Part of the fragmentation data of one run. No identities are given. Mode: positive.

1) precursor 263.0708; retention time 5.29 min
64.978/9
79.054/9
81.070/8
95.085/6
101.039/4
109.101/6
123.117/6
142.060/6
245.225/6
263.071/100

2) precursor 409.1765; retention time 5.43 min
87.903/7
159.117/6
409.176/100

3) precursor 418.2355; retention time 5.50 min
58.926/3
110.015/3
119.086/100
120.089/64
121.093/18
131.010/3
275.269/3
293.047/3
375.191/8
397.998/3

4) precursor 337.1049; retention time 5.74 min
320.659/5
337.105/100

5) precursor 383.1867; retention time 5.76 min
53.034/5
67.055/6
81.070/5
95.086/9
117.921/6
123.041/9
229.193/6
383.183/100

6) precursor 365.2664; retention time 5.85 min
63.063/5
77.981/6
365.267/100

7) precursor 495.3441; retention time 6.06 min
55.937/5
70.978/6
116.071/13
443.483/7
495.348/100

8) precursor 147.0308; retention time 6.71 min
64.928/2
97.007/5
105.070/2
119.086/4
122.019/6
123.965/17
124.015/100
142.026/13
147.031/4

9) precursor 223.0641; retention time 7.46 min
125.021/20
172.200/22
196.137/19
223.063/100

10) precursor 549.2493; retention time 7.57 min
69.886/7
84.085/8
431.850/9
471.089/10
501.866/10
521.255/34
549.250/100

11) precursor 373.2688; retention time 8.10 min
56.913/6
58.945/6
62.982/80
77.913/6
197.084/7
373.270/100

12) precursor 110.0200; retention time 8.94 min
67.055/4
69.045/4
77.999/8
79.055/2
81.070/4
83.061/3
87.004/100
88.004/8
96.009/12
97.010/4

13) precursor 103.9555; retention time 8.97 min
58.066/16
59.888/4
62.930/100

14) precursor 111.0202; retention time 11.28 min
69.045/96
70.065/100
94.047/72

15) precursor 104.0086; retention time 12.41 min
60.987/6
78.997/16
84.960/2
97.008/100
99.003/10

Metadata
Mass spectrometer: Q Exactive
Preparation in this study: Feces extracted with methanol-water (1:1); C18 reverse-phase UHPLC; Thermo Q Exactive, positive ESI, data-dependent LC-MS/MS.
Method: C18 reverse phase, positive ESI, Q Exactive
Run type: pooled QC
Project: SD Zoo - Rhino fecal samples 2019
Repository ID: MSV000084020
